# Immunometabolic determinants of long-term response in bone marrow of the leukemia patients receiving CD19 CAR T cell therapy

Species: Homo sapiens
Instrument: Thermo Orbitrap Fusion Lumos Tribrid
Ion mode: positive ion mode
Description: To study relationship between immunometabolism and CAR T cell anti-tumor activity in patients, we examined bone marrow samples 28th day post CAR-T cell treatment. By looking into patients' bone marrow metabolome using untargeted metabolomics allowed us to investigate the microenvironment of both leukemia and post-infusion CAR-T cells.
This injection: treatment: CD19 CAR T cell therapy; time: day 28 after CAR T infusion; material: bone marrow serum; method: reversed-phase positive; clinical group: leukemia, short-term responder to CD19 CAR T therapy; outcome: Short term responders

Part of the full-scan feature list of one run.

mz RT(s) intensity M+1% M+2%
174.9915 91 1.1e6 - -
215.0030 91 1.0e6 - -
371.0089 91 7.3e5 - -
242.9980 91 4.6e6 - -
205.0287 91 3.0e6 7 -
142.9818 91 2.3e6 - -
128.9507 91 1.8e6 - -
270.9928 91 1.5e6 - -
244.9939 91 1.3e6 - -
130.9664 91 1.2e6 - -
168.9815 91 9.1e5 - -
140.9868 91 8.0e5 - -
269.0136 91 7.4e5 - -
188.9874 92 2.0e6 - -
113.9636 92 2.1e6 - -
169.9806 92 7.5e5 - -
184.9925 92 7.3e5 - -
198.9717 92 7.1e5 - -
421.0397 93 1.1e6 - -
340.0025 93 1.1e6 15 -
349.0182 94 8.9e5 21 41
437.0282 94 3.1e6 18 6
446.0231 94 2.2e6 30 7
241.0234 94 1.3e6 - -
132.0370 94 1.2e6 - -
179.0489 94 1.1e6 - -
141.0150 94 1.1e6 - -
459.0102 94 9.7e5 19 -
417.0698 94 9.4e5 - -
292.0055 94 7.6e5 - -
218.0352 94 7.4e5 - -
216.0329 94 6.9e5 - -
278.6455 95 4.8e6 24 -
574.2941 95 2.1e6 24 -
402.0332 95 6.9e5 17 -
295.9765 96 1.3e6 - -
229.1548 96 3.9e6 12 -
171.1492 96 9.5e5 - -
433.0031 97 2.1e6 17 -
137.9868 97 1.8e6 - -
140.9820 97 1.4e6 - -
441.9980 97 1.4e6 39 -
129.0182 97 1.3e6 - -
523.7325 97 1.2e6 - -
197.0594 97 1.1e6 - -
150.0583 97 1.0e6 - -
123.0804 97 9.9e5 - -
131.0307 97 8.2e5 - -
523.9832 97 7.9e5 - -
141.0151 97 7.5e5 - -
210.0608 97 2.0e6 - -
323.1695 98 2.9e6 25 -
116.1070 98 2.4e6 - -
138.9860 98 2.0e6 - -
129.0522 98 1.3e6 - -
130.0079 98 1.2e6 - -
247.0076 98 1.2e6 - -
241.1548 98 1.1e6 17 -
214.1186 99 4.1e6 - -
202.1186 99 1.6e6 15 -
148.0968 99 1.5e6 - -
113.0342 99 1.3e6 - -
194.1175 99 1.3e6 - -
125.9862 99 9.8e5 - -
121.0648 100 2.3e6 - -
204.0631 100 2.2e6 - -
118.0651 100 1.8e6 - -
140.9820 100 1.7e6 - -
137.0596 100 1.6e6 - -
227.9984 100 1.2e6 - -
116.0705 101 6.9e5 - -
250.9891 101 5.1e6 - -
136.0141 101 3.8e6 6 -
367.0013 101 2.1e6 - -
413.0070 101 1.5e6 - -
302.0002 101 1.4e6 14 -
252.9851 101 9.6e5 - -
278.9839 101 7.6e5 - -
154.0246 101 7.5e5 - -
130.0079 102 1.2e6 - -
125.9862 102 1.1e6 - -
116.0706 103 9.0e5 - -
138.9860 104 2.4e6 - -
190.9931 104 1.8e6 - -
162.9981 104 1.5e6 - -
217.9596 104 8.9e5 - -
149.9665 104 7.2e5 - -
137.9869 104 2.7e6 - -
141.9585 104 2.2e6 - -
140.9820 104 2.1e6 - -
126.1364 105 3.4e6 - -
130.0079 105 1.4e6 - -
128.9507 105 1.1e6 - -
171.1128 106 3.2e6 8 -
132.1018 106 1.0e6 - -
202.9968 108 4.0e6 - -
420.0742 108 2.3e6 16 -
202.0325 108 1.7e6 - -
405.1096 108 1.6e6 16 -
305.0428 108 1.5e6 - -
306.0423 108 1.5e6 - -
244.0234 108 1.5e6 8 14
226.0129 108 1.3e6 - -
429.0897 108 1.2e6 15 -
287.0796 108 1.1e6 - -
329.0199 108 1.0e6 - -
218.0050 108 9.3e5 - -
491.0172 108 8.1e5 29 33
289.0753 108 7.7e5 - -
283.0577 108 4.9e6 10 2
316.0329 108 2.0e6 10 -
267.0802 108 1.3e6 18 14
167.0229 108 1.1e6 - -
299.0303 108 9.0e5 - -
411.0793 108 8.5e5 19 -
201.9906 108 7.7e5 - -
325.0486 108 7.6e5 - -
321.0538 108 7.0e5 - -
113.9637 109 2.2e6 - -
231.0841 113 4.0e6 9 -
226.1287 113 9.2e5 - -
120.0235 114 7.1e5 - -
125.9862 115 1.3e6 - -
128.9508 116 1.2e6 - -
137.9869 116 2.7e6 3 -
125.9862 117 1.3e6 - -
130.9664 118 7.7e5 - -
125.9862 119 1.3e6 - -
130.0079 119 1.3e6 - -
120.0236 120 7.5e5 - -
262.0381 120 7.2e5 - -
240.0729 120 2.6e6 9 -
141.9586 121 3.0e6 - -
138.9860 121 2.5e6 - -
184.9925 121 1.4e6 - -
248.0755 121 8.7e5 11 -
153.0407 121 8.6e5 10 -
212.9873 122 8.3e5 - -
130.9664 122 7.8e5 - -
125.9862 122 1.3e6 - -
130.0080 123 1.2e6 - -
167.1630 127 4.0e6 10 -
140.9820 127 2.3e6 - -
130.0080 127 1.4e6 - -
130.9665 127 8.8e5 - -
120.0235 127 7.3e5 - -
139.9871 127 6.9e5 - -
141.9585 128 3.4e6 - -
128.9508 128 1.3e6 - -
125.9862 128 1.5e6 - -
140.9820 130 2.1e6 - -
218.1388 134 3.0e6 11 -
137.0458 134 8.1e5 - -
137.0458 135 9.3e5 - -
184.9925 136 1.3e6 - -
129.0658 137 7.5e5 - -
125.9862 137 1.4e6 - -
140.9819 138 2.1e6 - -
129.0658 139 1.5e6 5 -
130.9664 139 8.1e5 - -
130.9664 144 8.6e5 - -
140.9820 145 2.2e6 - -
153.0658 148 5.0e6 7 -
141.9586 149 3.6e6 - -
138.9861 149 2.7e6 5 -
158.0028 149 2.5e6 - -
125.9862 149 1.7e6 - -
130.0079 149 1.4e6 - -
120.0236 149 7.5e5 - -
182.9852 149 7.1e5 - -
116.9661 150 5.1e6 - -
140.9820 150 2.4e6 - -
130.9664 150 8.8e5 - -
120.0235 153 6.9e5 - -
141.9585 155 3.6e6 - -
130.0079 155 1.3e6 - -
184.9925 156 2.0e6 - -
120.0235 156 7.0e5 - -
128.9507 157 1.3e6 - -
125.9862 159 1.5e6 - -
130.0079 159 1.3e6 - -
138.9861 161 2.7e6 - -
130.0079 164 1.4e6 - -
128.9507 164 1.2e6 - -
130.9664 164 9.2e5 - -
120.0235 164 7.3e5 - -
140.9820 165 2.3e6 9 -
145.0495 166 7.5e5 - -
137.0458 166 4.8e6 6 -
269.0881 166 3.2e6 10 -
291.0703 167 9.8e5 12 -
125.9862 168 1.6e6 4 -
141.9585 171 3.7e6 - -
130.0079 171 1.4e6 - -
138.9861 172 2.7e6 - -
125.9862 172 1.5e6 - -
137.9869 175 2.9e6 - -
138.9861 175 2.7e6 - -
140.9820 175 2.3e6 - -
130.0079 175 1.4e6 4 -
